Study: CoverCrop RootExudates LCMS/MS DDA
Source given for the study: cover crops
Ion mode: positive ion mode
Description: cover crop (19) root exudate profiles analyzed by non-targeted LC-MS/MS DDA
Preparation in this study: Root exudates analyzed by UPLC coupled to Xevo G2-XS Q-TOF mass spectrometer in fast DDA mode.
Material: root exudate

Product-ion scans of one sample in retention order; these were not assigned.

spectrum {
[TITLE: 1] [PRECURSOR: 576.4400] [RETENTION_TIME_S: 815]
m/z (Th);Abundance
69.077;149
105.001;999
123.010;87
125.129;131
273.198;124
345.211;362
346.224;93
346.240;102
531.413;253
532.424;206
}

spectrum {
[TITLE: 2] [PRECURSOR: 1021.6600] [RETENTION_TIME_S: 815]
m/z (Th);Abundance
173.120;10
233.174;11
507.365;12
559.391;16
582.005;10
757.533;19
930.402;11
1021.648;999
}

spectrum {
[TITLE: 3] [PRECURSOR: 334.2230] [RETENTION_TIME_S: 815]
m/z (Th);Abundance
95.080;370
133.104;999
168.121;574
196.117;388
207.076;463
208.113;648
223.008;388
248.136;851
306.223;666
317.124;407
}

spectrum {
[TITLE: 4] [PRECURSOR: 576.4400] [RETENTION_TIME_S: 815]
m/z (Th);Abundance
105.002;999
151.093;86
169.199;165
175.132;93
249.197;86
273.193;86
291.199;263
345.209;496
346.215;140
531.406;131
}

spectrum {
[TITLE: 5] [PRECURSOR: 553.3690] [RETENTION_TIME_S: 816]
m/z (Th);Abundance
263.195;25
313.180;999
314.185;117
}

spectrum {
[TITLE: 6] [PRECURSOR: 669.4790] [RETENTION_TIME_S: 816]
m/z (Th);Abundance
99.087;26
118.102;39
233.181;28
444.094;51
472.400;37
494.350;24
508.290;27
510.526;22
567.261;22
669.486;999
}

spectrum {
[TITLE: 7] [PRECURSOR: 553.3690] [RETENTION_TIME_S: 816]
m/z (Th);Abundance
263.200;31
313.181;999
314.185;91
}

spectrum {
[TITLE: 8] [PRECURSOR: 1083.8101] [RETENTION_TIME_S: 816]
m/z (Th);Abundance
341.273;29
552.951;30
553.385;999
553.404;722
554.387;182
554.411;120
573.785;29
1061.677;30
}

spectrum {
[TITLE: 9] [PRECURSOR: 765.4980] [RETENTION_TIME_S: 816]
m/z (Th);Abundance
117.092;99
157.133;107
175.141;90
227.211;55
247.724;80
339.338;64
350.319;134
549.393;62
569.484;72
765.506;999
}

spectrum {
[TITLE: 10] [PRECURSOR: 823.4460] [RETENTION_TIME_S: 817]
m/z (Th);Abundance
101.055;33
160.067;51
202.991;32
256.107;54
407.350;50
427.261;45
551.507;58
654.403;37
659.410;32
823.441;999
}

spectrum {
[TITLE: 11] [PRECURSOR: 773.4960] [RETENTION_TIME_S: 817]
m/z (Th);Abundance
140.108;58
157.123;75
181.129;97
206.164;75
325.309;69
350.255;58
527.365;163
567.481;146
625.404;61
773.495;999
}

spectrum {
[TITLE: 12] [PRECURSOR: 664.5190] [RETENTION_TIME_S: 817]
m/z (Th);Abundance
227.200;999
227.208;773
228.207;67
233.127;150
277.218;86
322.211;147
338.229;153
460.378;67
551.363;212
552.333;113
}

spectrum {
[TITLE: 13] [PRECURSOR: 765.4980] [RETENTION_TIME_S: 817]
m/z (Th);Abundance
117.098;194
118.103;156
147.083;52
175.136;79
175.142;200
235.156;56
322.230;135
465.350;59
672.786;54
765.502;999
}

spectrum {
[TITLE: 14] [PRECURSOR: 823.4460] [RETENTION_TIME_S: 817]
m/z (Th);Abundance
165.092;60
205.154;146
282.236;46
311.330;53
515.308;84
523.453;73
603.535;51
675.778;58
782.444;51
823.442;999
}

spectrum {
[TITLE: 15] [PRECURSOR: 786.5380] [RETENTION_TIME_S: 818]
m/z (Th);Abundance
117.097;29
118.091;27
127.065;25
141.045;19
146.113;19
166.091;30
211.104;26
675.351;20
725.625;29
786.539;999
}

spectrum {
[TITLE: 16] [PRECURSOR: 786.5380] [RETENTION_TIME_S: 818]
m/z (Th);Abundance
145.049;25
156.963;26
460.204;113
564.161;28
575.408;45
679.439;24
692.649;25
709.553;25
757.483;25
786.530;999
}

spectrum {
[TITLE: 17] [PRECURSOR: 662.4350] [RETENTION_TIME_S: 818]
m/z (Th);Abundance
177.117;211
283.229;122
505.347;159
509.473;122
551.317;173
551.332;201
560.077;112
607.405;257
618.286;140
662.430;999
}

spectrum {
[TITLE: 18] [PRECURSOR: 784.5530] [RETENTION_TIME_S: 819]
m/z (Th);Abundance
116.082;476
117.089;999
117.101;337
175.129;430
186.122;581
234.184;453
374.281;349
448.304;349
553.458;813
620.509;418
}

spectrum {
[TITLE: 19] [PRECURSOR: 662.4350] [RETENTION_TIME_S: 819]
m/z (Th);Abundance
233.152;543
334.737;500
431.345;543
465.930;500
495.287;543
551.328;999
558.306;587
572.505;761
607.324;630
650.915;652
}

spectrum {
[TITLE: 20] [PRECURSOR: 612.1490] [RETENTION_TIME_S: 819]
m/z (Th);Abundance
99.080;181
160.081;241
223.065;249
223.073;258
281.050;999
281.065;304
282.065;211
297.076;147
297.086;145
355.070;985
}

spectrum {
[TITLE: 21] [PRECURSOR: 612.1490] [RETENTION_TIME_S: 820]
m/z (Th);Abundance
147.073;216
207.038;244
223.066;503
281.052;999
282.059;211
282.068;162
283.271;167
297.089;184
355.067;947
356.074;337
}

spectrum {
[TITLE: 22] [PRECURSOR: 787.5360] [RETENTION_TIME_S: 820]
m/z (Th);Abundance
175.128;43
177.152;30
298.245;56
453.308;33
471.281;37
499.439;50
521.410;49
545.381;35
692.467;49
787.538;999
}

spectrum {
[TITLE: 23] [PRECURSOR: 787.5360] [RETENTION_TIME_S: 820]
m/z (Th);Abundance
115.081;15
117.093;19
215.166;15
224.164;15
295.097;20
382.762;15
521.320;20
560.076;28
573.465;17
787.542;999
}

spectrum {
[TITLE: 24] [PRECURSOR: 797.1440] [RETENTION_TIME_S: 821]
m/z (Th);Abundance
59.050;377
99.084;655
117.091;393
150.100;999
177.120;950
186.123;459
280.253;508
464.388;442
751.637;508
793.537;566
}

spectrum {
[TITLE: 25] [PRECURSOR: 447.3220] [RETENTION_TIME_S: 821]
m/z (Th);Abundance
73.052;53
147.065;76
149.023;999
151.039;32
207.030;150
208.038;32
325.993;47
342.017;48
343.025;131
407.347;32
}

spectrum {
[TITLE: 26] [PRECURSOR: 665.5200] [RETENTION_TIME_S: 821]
m/z (Th);Abundance
207.134;136
284.223;308
394.419;202
438.254;207
504.822;121
548.988;126
552.334;151
577.110;363
610.446;136
665.519;999
}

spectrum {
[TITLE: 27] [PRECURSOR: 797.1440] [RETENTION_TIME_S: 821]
m/z (Th);Abundance
175.133;446
228.199;415
233.177;907
289.158;707
289.185;507
414.330;446
550.867;430
716.645;999
736.526;430
737.510;815
}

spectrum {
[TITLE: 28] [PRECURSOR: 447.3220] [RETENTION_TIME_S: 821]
m/z (Th);Abundance
147.069;35
149.025;999
150.024;39
150.032;62
207.035;173
207.049;87
223.065;36
341.023;57
342.022;45
343.015;107
}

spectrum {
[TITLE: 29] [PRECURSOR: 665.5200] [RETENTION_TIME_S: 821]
m/z (Th);Abundance
117.960;444
143.105;555
167.111;444
227.202;800
259.251;999
360.251;466
367.358;999
481.427;711
570.214;622
585.520;533
}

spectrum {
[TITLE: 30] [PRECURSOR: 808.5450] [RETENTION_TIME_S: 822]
m/z (Th);Abundance
370.083;30
392.325;30
561.343;34
562.251;28
579.414;27
704.465;28
724.076;102
727.556;30
762.671;33
808.549;999
}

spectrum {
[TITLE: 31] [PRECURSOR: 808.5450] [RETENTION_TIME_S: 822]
m/z (Th);Abundance
246.228;123
277.084;106
315.139;93
412.370;106
421.020;89
513.218;119
520.335;106
530.275;89
723.504;131
808.533;999
}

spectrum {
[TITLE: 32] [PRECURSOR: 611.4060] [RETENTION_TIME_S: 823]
m/z (Th);Abundance
87.050;692
254.218;615
287.126;564
341.105;513
380.248;538
499.245;999
530.956;538
544.843;718
548.511;641
593.510;999
}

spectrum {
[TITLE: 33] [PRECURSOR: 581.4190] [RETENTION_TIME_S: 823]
m/z (Th);Abundance
105.065;912
147.116;999
310.782;782
313.196;869
384.164;999
448.256;826
463.380;782
503.308;869
563.557;912
}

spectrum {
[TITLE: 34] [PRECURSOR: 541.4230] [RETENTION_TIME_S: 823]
m/z (Th);Abundance
133.089;897
177.113;408
212.077;510
280.129;530
315.121;999
327.210;408
355.280;408
427.303;489
441.409;510
523.359;530
}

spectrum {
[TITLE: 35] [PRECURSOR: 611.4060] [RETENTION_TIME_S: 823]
m/z (Th);Abundance
107.086;369
193.110;384
263.239;461
268.138;400
281.251;999
502.697;538
565.394;338
565.430;507
567.587;953
571.298;384
}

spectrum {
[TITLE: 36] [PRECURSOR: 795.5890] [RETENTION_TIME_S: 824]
m/z (Th);Abundance
117.090;999
175.134;928
186.126;952
206.146;737
233.184;595
290.150;785
291.219;595
448.340;904
484.371;857
691.520;642
}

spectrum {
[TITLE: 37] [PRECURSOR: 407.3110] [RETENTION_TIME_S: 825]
m/z (Th);Abundance
85.059;284
95.083;295
119.088;329
133.094;261
141.073;284
191.193;295
219.212;238
278.215;272
284.212;454
301.301;999
}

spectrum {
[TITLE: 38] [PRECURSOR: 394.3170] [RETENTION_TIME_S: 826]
m/z (Th);Abundance
62.066;548
100.116;580
102.095;564
121.105;402
151.156;419
207.215;709
251.169;628
288.283;531
308.236;644
312.327;999
}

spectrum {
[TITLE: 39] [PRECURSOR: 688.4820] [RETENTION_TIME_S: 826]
m/z (Th);Abundance
81.037;408
117.087;524
133.085;999
215.176;464
438.354;661
503.309;633
540.395;563
587.415;492
607.416;436
688.487;422
}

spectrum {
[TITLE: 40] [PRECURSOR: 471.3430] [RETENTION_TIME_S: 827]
m/z (Th);Abundance
207.106;632
207.116;832
232.148;999
270.125;766
407.081;666
431.339;932
}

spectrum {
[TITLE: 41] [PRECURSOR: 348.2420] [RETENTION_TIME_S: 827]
m/z (Th);Abundance
150.093;538
165.045;432
181.067;192
202.993;173
213.979;230
234.133;999
291.878;192
292.161;202
304.206;250
306.179;230
}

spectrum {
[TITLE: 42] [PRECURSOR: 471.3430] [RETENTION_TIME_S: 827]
m/z (Th);Abundance
87.080;142
93.086;186
261.110;124
315.148;155
345.139;210
359.302;124
376.946;180
430.282;130
431.326;248
471.349;999
}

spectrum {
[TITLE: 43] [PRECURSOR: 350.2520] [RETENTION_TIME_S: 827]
m/z (Th);Abundance
72.083;696
154.123;817
184.082;666
207.100;726
235.131;696
237.058;938
267.197;756
268.304;636
274.075;696
295.088;999
}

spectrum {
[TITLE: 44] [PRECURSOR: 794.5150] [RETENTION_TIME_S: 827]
m/z (Th);Abundance
101.062;239
117.101;121
145.136;88
175.140;169
408.296;92
422.309;140
589.490;103
709.945;107
749.582;202
794.519;999
}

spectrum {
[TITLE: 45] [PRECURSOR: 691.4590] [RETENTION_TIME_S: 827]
m/z (Th);Abundance
147.123;126
151.151;126
173.151;98
266.093;77
335.077;81
447.276;91
473.318;88
516.513;81
584.463;133
691.464;999
}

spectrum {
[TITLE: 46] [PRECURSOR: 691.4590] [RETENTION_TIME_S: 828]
m/z (Th);Abundance
86.095;114
249.233;94
259.119;71
315.206;65
427.268;78
448.251;120
621.053;81
663.454;101
678.603;68
691.457;999
}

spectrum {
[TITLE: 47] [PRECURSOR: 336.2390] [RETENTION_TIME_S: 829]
m/z (Th);Abundance
131.070;391
261.102;565
267.080;608
281.050;717
290.076;456
313.128;999
319.146;478
329.789;608
}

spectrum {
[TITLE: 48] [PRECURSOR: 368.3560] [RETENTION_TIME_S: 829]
m/z (Th);Abundance
92.053;479
102.092;999
109.107;604
124.046;500
195.066;500
249.146;458
285.906;521
326.987;645
331.154;458
348.939;500
}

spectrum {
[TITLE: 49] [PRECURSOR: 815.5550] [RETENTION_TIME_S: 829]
m/z (Th);Abundance
175.130;500
235.160;473
237.149;526
371.242;473
635.443;921
638.355;999
653.349;526
743.464;657
762.643;841
769.489;946
}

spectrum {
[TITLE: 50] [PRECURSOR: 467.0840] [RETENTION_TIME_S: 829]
m/z (Th);Abundance
89.060;999
183.127;500
186.139;500
195.129;912
207.074;434
232.041;413
239.141;456
292.139;456
426.323;434
467.078;954
}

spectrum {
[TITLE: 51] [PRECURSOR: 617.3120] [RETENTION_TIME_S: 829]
m/z (Th);Abundance
130.071;236
133.085;192
193.089;585
209.147;175
237.146;166
387.739;271
392.329;201
400.294;227
515.157;184
617.309;999
}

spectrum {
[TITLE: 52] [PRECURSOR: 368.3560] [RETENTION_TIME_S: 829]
m/z (Th);Abundance
88.077;681
93.075;215
102.099;207
107.074;233
130.123;233
186.191;999
219.834;241
310.093;284
324.199;250
326.975;241
}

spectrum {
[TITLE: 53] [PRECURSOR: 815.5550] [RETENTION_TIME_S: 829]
m/z (Th);Abundance
135.115;24
151.071;28
344.093;21
386.373;28
612.487;22
639.459;28
756.914;25
770.500;47
801.816;27
815.563;999
}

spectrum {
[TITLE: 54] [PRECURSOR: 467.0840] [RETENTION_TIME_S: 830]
m/z (Th);Abundance
109.109;269
112.118;202
133.081;281
244.233;393
283.175;535
365.206;224
385.177;213
401.287;999
426.342;314
449.538;224
}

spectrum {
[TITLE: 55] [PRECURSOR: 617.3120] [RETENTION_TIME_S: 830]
m/z (Th);Abundance
152.077;117
257.026;150
257.109;124
261.082;345
419.331;378
451.288;241
461.797;130
484.243;189
582.348;156
617.318;999
}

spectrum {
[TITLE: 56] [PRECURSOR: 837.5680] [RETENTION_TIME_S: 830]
m/z (Th);Abundance
130.065;750
241.102;750
299.149;750
433.189;791
442.307;874
489.303;999
508.310;833
551.478;999
677.412;833
803.533;999
}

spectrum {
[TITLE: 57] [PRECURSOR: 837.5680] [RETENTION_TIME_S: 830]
m/z (Th);Abundance
160.075;58
218.096;64
397.351;35
544.378;47
566.084;49
589.278;43
651.759;52
714.899;62
756.955;54
837.567;999
}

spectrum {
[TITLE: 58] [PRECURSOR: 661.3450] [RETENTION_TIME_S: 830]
m/z (Th);Abundance
133.101;57
209.106;59
440.944;209
481.434;57
514.227;101
518.193;77
562.543;62
607.352;77
626.561;64
661.352;999
}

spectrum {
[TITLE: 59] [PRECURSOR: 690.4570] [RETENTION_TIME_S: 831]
m/z (Th);Abundance
177.107;999
178.118;909
269.241;909
429.105;727
458.025;787
543.216;787
627.605;636
628.532;727
655.476;817
673.629;666
}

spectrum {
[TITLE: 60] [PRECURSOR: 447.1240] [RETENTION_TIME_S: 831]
m/z (Th);Abundance
73.048;107
149.024;999
207.030;74
249.027;72
326.995;53
341.019;64
343.009;160
343.021;109
387.139;55
407.345;125
}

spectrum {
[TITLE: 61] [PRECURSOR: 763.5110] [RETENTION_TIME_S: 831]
m/z (Th);Abundance
115.075;352
269.147;795
283.267;307
309.275;273
558.611;352
693.882;250
722.435;273
725.001;250
737.554;466
763.503;999
}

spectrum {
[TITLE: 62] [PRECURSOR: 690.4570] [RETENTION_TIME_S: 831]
m/z (Th);Abundance
132.094;595
167.142;468
206.067;425
366.308;531
371.262;531
444.362;510
460.962;999
505.303;701
590.804;595
664.319;574
}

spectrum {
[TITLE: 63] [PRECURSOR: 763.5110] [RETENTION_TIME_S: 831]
m/z (Th);Abundance
127.068;44
260.095;44
279.215;44
306.278;68
392.088;72
394.257;40
406.228;61
417.783;40
733.274;48
763.516;999
}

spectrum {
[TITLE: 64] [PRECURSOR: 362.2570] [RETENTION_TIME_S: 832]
m/z (Th);Abundance
111.044;999
171.199;422
202.065;710
275.112;511
}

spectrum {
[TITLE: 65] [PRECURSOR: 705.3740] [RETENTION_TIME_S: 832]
m/z (Th);Abundance
123.123;500
219.139;826
358.071;521
409.751;565
468.284;760
586.379;500
607.372;999
659.435;500
677.427;739
696.756;521
}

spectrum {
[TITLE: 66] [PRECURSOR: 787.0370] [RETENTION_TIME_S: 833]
m/z (Th);Abundance
173.154;29
229.156;29
233.176;30
248.137;36
617.472;30
640.442;36
645.572;50
667.399;39
717.490;34
787.038;999
}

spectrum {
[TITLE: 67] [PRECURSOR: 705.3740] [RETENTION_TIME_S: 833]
m/z (Th);Abundance
191.146;202
233.174;221
260.095;231
271.119;346
418.963;375
511.335;250
542.506;999
562.375;701
664.911;259
678.476;211
}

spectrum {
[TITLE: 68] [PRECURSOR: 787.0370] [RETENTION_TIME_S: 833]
m/z (Th);Abundance
183.105;89
261.127;56
464.245;59
579.440;62
628.966;62
671.602;80
673.743;53
700.483;53
727.614;53
787.033;999
}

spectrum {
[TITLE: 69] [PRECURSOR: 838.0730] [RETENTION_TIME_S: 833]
m/z (Th);Abundance
253.161;70
308.181;46
341.356;29
349.249;28
582.100;34
619.318;35
740.654;54
754.415;46
821.639;28
838.074;999
}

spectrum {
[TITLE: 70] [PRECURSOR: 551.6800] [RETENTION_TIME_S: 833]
m/z (Th);Abundance
87.039;599
131.072;699
253.239;699
269.273;699
345.057;699
439.197;733
495.258;699
495.276;832
527.311;999
533.437;666
}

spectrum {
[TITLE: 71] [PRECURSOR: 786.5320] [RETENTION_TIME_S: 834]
m/z (Th);Abundance
229.837;40
453.115;40
484.318;40
550.027;44
552.044;64
582.334;38
585.790;46
725.616;78
758.170;46
786.531;999
}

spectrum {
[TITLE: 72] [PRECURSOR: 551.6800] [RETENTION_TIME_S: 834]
m/z (Th);Abundance
107.085;605
133.088;726
240.148;787
248.051;666
313.217;999
369.275;787
384.176;605
454.303;818
485.407;757
496.267;605
}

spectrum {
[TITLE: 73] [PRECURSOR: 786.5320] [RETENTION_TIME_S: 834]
m/z (Th);Abundance
59.055;40
101.061;50
238.819;82
252.197;50
283.121;62
368.254;40
454.362;42
663.452;56
700.295;66
786.530;999
}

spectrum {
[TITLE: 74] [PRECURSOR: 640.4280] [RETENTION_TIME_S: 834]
m/z (Th);Abundance
142.172;599
153.094;999
324.125;550
430.766;500
452.367;574
473.188;449
535.971;849
591.355;500
600.945;474
622.393;525
}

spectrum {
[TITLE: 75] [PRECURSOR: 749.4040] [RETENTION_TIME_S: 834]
m/z (Th);Abundance
189.125;642
215.122;642
447.351;963
488.191;856
551.330;928
615.253;749
693.444;714
707.469;999
712.406;963
732.546;856
}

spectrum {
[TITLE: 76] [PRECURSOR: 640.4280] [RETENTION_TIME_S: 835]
m/z (Th);Abundance
59.045;655
160.082;874
217.024;999
233.181;624
268.170;687
393.194;624
449.677;749
489.198;749
583.470;624
611.895;655
}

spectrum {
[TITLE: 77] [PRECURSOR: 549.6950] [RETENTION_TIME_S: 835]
m/z (Th);Abundance
216.171;338
222.035;411
369.230;999
380.256;867
389.254;338
398.346;309
430.367;279
439.250;382
468.335;588
517.342;309
}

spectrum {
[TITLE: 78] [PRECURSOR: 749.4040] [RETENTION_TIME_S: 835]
m/z (Th);Abundance
217.126;42
241.190;25
258.106;22
367.150;47
389.218;22
496.553;24
622.724;29
670.561;29
702.320;64
749.409;999
}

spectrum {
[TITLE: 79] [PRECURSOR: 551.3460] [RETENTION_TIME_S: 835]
m/z (Th);Abundance
87.042;768
183.101;563
214.214;743
220.149;692
241.118;692
305.224;615
315.259;615
350.212;589
376.250;615
495.275;999
}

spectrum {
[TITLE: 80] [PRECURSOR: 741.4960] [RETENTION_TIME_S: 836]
m/z (Th);Abundance
236.157;39
365.117;42
389.059;30
404.149;32
415.034;34
535.424;33
583.260;62
615.406;44
715.466;37
741.504;999
}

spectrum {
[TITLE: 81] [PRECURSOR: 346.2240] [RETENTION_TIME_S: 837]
m/z (Th);Abundance
72.081;571
81.073;599
121.101;999
215.034;771
233.088;714
284.292;571
327.072;514
}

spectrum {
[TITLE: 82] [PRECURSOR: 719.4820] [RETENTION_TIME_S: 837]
m/z (Th);Abundance
202.113;20
221.133;21
265.102;17
345.007;44
413.334;19
431.308;84
442.319;19
479.479;22
657.560;29
719.492;999
}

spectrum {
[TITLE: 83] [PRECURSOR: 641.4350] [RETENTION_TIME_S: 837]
m/z (Th);Abundance
133.090;76
145.053;83
307.164;66
427.404;106
488.787;73
516.378;73
560.983;70
597.333;100
618.918;70
641.444;999
}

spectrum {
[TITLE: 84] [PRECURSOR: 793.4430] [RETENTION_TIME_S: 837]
m/z (Th);Abundance
98.097;49
169.087;37
370.388;32
479.317;30
494.339;32
546.518;42
583.438;86
683.586;34
752.971;42
793.446;999
}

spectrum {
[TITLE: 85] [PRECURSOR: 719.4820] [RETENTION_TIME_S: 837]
m/z (Th);Abundance
134.091;810
236.176;345
320.228;310
343.265;345
407.880;396
435.357;310
459.115;345
601.445;999
603.447;310
672.022;362
}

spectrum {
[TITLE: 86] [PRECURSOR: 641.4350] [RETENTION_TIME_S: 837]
m/z (Th);Abundance
133.087;290
211.202;435
513.404;322
554.112;371
583.125;290
599.339;999
600.400;629
623.516;338
}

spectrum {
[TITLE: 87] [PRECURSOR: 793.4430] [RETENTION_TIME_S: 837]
m/z (Th);Abundance
115.074;24
186.117;42
233.177;25
298.254;43
327.205;42
387.062;33
444.211;24
730.602;26
765.475;43
793.441;999
}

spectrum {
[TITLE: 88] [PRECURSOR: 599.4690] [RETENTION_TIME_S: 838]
m/z (Th);Abundance
130.070;890
133.088;999
177.113;781
201.947;491
385.824;472
461.244;563
479.330;600
503.452;854
551.394;545
553.329;890
}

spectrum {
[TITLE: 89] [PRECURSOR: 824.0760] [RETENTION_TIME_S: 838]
m/z (Th);Abundance
99.086;463
117.096;353
157.120;256
291.208;292
291.233;999
657.532;548
672.497;378
686.503;317
798.125;268
808.562;280
}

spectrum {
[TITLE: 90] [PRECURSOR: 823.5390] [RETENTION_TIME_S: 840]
m/z (Th);Abundance
173.120;76
313.281;79
317.247;76
427.417;98
450.842;95
585.335;86
603.913;327
710.445;86
806.496;116
823.548;999
}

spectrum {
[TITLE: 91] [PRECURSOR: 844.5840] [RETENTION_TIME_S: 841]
m/z (Th);Abundance
154.117;56
160.068;63
335.342;68
359.226;56
371.158;51
571.962;49
588.336;54
683.980;49
732.842;77
844.576;999
}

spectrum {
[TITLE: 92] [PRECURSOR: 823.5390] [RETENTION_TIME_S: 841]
m/z (Th);Abundance
225.169;148
230.166;79
407.300;66
462.959;63
465.263;77
525.373;99
662.089;66
762.528;77
779.489;68
823.540;999
}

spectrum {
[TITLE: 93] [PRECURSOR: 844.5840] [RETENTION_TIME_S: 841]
m/z (Th);Abundance
221.087;112
313.282;81
353.150;151
409.795;77
430.306;263
518.342;85
800.621;81
801.623;201
804.738;73
844.584;999
}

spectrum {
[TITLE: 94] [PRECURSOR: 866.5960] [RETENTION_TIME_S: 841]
m/z (Th);Abundance
117.096;112
207.919;52
309.218;52
326.214;82
341.277;50
347.105;47
512.001;65
720.952;109
835.599;107
866.591;999
}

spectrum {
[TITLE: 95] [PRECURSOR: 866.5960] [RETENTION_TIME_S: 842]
m/z (Th);Abundance
103.077;109
113.071;51
627.429;53
635.425;58
678.773;61
835.396;53
840.691;46
849.817;53
866.593;999
}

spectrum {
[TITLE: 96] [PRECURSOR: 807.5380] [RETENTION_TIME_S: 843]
m/z (Th);Abundance
160.077;46
313.199;62
400.140;61
405.277;55
411.366;57
540.241;50
566.968;37
631.487;44
735.503;42
807.544;999
}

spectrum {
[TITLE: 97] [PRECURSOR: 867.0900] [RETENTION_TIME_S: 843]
m/z (Th);Abundance
117.089;65
278.968;72
415.329;62
488.843;55
501.183;62
600.517;90
784.005;60
804.606;55
819.029;134
867.095;999
}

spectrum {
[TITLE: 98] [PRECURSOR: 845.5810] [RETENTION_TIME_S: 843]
m/z (Th);Abundance
157.103;45
183.068;37
215.143;45
519.990;45
547.461;39
617.460;45
692.517;56
804.953;39
827.713;52
845.591;999
}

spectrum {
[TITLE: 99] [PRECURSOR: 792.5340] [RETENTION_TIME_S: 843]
m/z (Th);Abundance
304.265;595
336.199;404
493.396;999
573.474;489
593.439;701
689.358;489
710.945;510
749.627;468
}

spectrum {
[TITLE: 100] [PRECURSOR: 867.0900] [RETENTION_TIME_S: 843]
m/z (Th);Abundance
215.141;86
491.181;54
563.256;49
626.575;62
867.090;999
}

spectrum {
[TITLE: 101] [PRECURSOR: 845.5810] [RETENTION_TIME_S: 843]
m/z (Th);Abundance
123.081;46
221.095;77
417.323;43
593.378;54
662.362;46
745.571;52
766.379;45
800.598;45
830.812;43
845.584;999
}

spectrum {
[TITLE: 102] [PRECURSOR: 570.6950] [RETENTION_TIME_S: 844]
m/z (Th);Abundance
90.067;345
133.085;741
157.098;414
173.132;345
246.195;999
285.179;345
329.215;414
332.201;948
371.240;345
547.458;379
}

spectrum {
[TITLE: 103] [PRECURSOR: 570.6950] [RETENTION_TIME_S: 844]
m/z (Th);Abundance
120.092;164
133.086;999
135.086;198
178.116;123
239.161;280
245.240;144
371.221;123
438.794;150
554.213;130
568.438;376
}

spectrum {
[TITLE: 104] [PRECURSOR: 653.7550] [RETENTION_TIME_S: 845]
m/z (Th);Abundance
153.099;575
348.322;650
361.125;450
469.068;650
554.954;500
591.501;999
607.398;575
608.377;600
649.175;799
}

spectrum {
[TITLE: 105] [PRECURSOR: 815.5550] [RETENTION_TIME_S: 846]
m/z (Th);Abundance
296.057;45
487.343;53
815.553;999
}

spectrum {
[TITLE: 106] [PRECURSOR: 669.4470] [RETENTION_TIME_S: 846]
m/z (Th);Abundance
227.182;473
293.165;500
319.169;999
344.256;500
367.320;526
373.226;526
409.752;526
503.130;736
617.390;762
639.255;500
}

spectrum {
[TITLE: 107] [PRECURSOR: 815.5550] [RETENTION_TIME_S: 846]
m/z (Th);Abundance
83.093;30
308.273;36
372.324;32
387.222;32
536.339;44
563.479;36
785.553;44
799.229;41
799.498;39
815.557;999
}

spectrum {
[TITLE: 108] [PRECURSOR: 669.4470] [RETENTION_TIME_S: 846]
m/z (Th);Abundance
193.116;486
289.171;513
311.213;513
391.266;648
398.258;540
500.415;999
564.388;918
582.382;540
628.968;540
638.416;594
}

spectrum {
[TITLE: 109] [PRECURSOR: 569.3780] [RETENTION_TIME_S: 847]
m/z (Th);Abundance
117.100;999
157.116;367
235.174;658
313.201;304
327.208;304
389.271;494
400.264;671
488.189;418
554.373;418
569.376;532
}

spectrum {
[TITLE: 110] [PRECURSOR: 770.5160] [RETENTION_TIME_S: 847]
m/z (Th);Abundance
228.145;82
330.192;61
351.205;61
465.293;61
577.088;82
594.949;73
717.613;58
726.445;61
749.463;58
770.519;999
}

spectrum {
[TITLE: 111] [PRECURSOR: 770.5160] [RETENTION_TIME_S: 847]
m/z (Th);Abundance
117.093;44
296.238;44
474.274;53
475.922;88
517.114;44
579.351;55
648.774;75
712.412;46
770.523;999
}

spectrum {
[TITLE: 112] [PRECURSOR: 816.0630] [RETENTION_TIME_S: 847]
m/z (Th);Abundance
178.992;78
213.219;40
281.068;55
346.106;50
529.370;42
573.569;44
636.511;57
638.469;44
770.543;72
816.068;999
}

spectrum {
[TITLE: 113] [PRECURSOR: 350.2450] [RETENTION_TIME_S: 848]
m/z (Th);Abundance
125.115;659
136.060;999
150.060;468
163.076;532
223.103;468
249.138;553
250.909;553
277.079;532
277.149;887
305.188;702
}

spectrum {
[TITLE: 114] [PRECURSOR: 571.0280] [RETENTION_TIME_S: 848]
m/z (Th);Abundance
133.083;999
141.089;390
381.932;339
435.201;356
471.267;339
481.217;559
529.619;356
}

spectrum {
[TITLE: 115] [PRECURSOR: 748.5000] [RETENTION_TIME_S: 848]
m/z (Th);Abundance
287.175;104
585.712;104
613.805;100
619.221;100
619.248;87
620.433;370
658.526;83
708.965;92
731.640;129
748.500;999
}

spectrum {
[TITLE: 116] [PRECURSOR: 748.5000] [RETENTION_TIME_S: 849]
m/z (Th);Abundance
59.066;829
178.120;682
291.216;609
387.255;658
428.432;585
461.376;999
465.324;682
563.386;634
663.469;649
665.933;707
}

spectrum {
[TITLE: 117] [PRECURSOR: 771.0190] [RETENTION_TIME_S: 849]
m/z (Th);Abundance
465.411;68
689.917;55
729.478;55
730.461;49
740.277;88
771.019;999
}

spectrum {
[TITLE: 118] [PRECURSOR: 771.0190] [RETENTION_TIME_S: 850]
m/z (Th);Abundance
115.072;46
255.170;43
277.102;46
342.121;41
485.964;43
515.383;59
627.050;73
771.024;999
}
